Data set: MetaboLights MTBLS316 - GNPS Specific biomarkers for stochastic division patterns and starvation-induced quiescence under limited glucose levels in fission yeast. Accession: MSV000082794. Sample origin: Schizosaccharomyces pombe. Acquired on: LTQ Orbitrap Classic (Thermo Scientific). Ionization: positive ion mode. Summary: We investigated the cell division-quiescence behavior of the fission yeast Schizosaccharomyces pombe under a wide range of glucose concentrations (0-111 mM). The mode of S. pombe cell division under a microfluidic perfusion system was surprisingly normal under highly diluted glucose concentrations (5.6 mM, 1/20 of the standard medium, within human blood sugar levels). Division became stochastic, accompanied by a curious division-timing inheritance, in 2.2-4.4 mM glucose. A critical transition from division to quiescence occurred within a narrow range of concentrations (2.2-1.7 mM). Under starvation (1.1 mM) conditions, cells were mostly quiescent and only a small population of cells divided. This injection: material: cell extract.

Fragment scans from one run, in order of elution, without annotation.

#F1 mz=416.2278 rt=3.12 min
103.9102   6.5;
107.9672   5.8;
109.9947   16.9;
125.8711   6.6;
153.1734   7.3;
159.0653   7.5;
178.0461   7.3;
197.0521   19.0;
202.1073   52.6;
216.1230   100.0;
292.7178   6.3;
293.1440   6.2;
344.2243   6.5;
369.2331   5.9;
371.1492   55.4;
371.2627   6.4

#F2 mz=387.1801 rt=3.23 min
109.9949   3.6;
119.0491   10.6;
127.0382   3.7;
197.0537   3.6;
233.0802   8.6;
245.0802   5.1;
263.0913   13.4;
265.1062   10.1;
281.1021   26.7;
331.1306   100.0

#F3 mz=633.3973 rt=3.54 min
189.7789   2.5;
197.0499   6.7;
197.1451   3.1;
199.0379   2.9;
213.0525   4.3;
257.0793   12.0;
275.0890   2.8;
301.1053   18.1;
336.1802   2.7;
342.1185   3.4;
345.1295   9.4;
363.1407   7.6;
379.7560   2.6;
389.1554   5.6;
407.1661   4.9;
433.1839   3.6;
451.1931   100.0;
530.1297   2.8;
558.4326   2.7;
608.6314   2.7

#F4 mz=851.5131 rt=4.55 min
283.0733   5.2;
313.7458   5.2;
356.1242   5.2;
379.8383   6.1;
394.2351   21.3;
412.2450   77.6;
422.2676   30.2;
440.2769   100.0;
462.1360   5.8;
508.8660   5.2;
515.3445   8.9;
543.3787   9.4;
638.4410   5.9

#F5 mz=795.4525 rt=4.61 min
366.2042   26.8;
384.2145   81.3;
394.2355   34.5;
398.2291   4.6;
412.2459   100.0;
426.2629   5.8;
487.3135   13.4;
515.3442   9.6;
736.3840   2.2

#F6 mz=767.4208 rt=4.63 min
366.2036   32.9;
384.2144   100.0;
398.2297   4.5;
487.3141   11.6

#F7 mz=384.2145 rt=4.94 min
109.9972   13.7;
110.9277   5.7;
168.1945   5.6;
184.0735   100.0;
197.0448   12.0;
205.8376   5.6;
228.0802   7.3;
307.1306   42.9;
318.0588   7.7;
318.1890   5.1;
319.3597   7.5

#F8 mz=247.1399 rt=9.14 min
61.9993   5.7;
110.0002   13.9;
116.0890   7.0;
141.1039   6.1;
157.0356   7.4;
165.0443   5.3;
182.8333   7.0;
184.1081   10.4;
185.0923   100.0;
197.0473   16.3;
201.1242   27.3;
202.1202   5.7;
212.0903   7.4;
213.0872   76.8

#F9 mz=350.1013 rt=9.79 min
94.8882   4.3;
110.0012   14.5;
122.0299   4.9;
130.8493   4.7;
161.1473   4.3;
197.0463   11.5;
203.0482   100.0;
221.0585   16.8;
275.0699   6.5;
309.3809   5.1

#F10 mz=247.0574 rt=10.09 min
70.9649   5.2;
98.9839   22.9;
99.0566   5.6;
99.9702   5.3;
110.0012   14.0;
123.9716   5.7;
155.0092   11.2;
165.0319   5.7;
171.0838   5.9;
173.0208   100.0;
197.0402   12.9;
232.2195   5.6

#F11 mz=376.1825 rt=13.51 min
93.0795   4.9;
103.0304   4.7;
110.0035   14.6;
157.1446   9.0;
158.0927   14.4;
175.1187   100.0;
197.0399   11.7;
201.1324   11.7;
211.1208   5.2;
212.1027   29.3;
229.1280   5.8;
247.1396   15.5;
271.1286   11.3;
317.1353   10.9;
355.6718   4.4

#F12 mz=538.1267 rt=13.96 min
137.0757   3.5;
197.0459   9.9;
231.0431   22.6;
283.2138   3.5;
306.0582   33.2;
311.2848   3.7;
317.0268   12.6;
334.0530   100.0;
403.8789   3.4;
409.0856   38.5;
491.4135   3.8;
491.8535   3.2

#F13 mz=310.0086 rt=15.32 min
110.0049   10.4;
123.9005   4.1;
134.0381   4.3;
137.8161   5.9;
169.1367   5.7;
176.9944   100.0;
189.8071   4.7;
197.0495   11.2;
276.1734   4.4

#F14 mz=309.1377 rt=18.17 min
76.9107   5.7;
110.0062   13.5;
114.8451   4.2;
122.0703   4.5;
157.9191   3.5;
170.0632   10.2;
172.9720   4.8;
188.0741   100.0;
197.0524   11.4;
228.8566   4.3;
233.0130   4.1

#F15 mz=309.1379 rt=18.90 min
76.1105   4.8;
94.9887   4.5;
110.0060   11.3;
145.1300   4.2;
170.0631   13.2;
188.0740   100.0;
197.0522   10.6;
209.1270   4.5;
249.1170   4.9;
288.1405   4.8
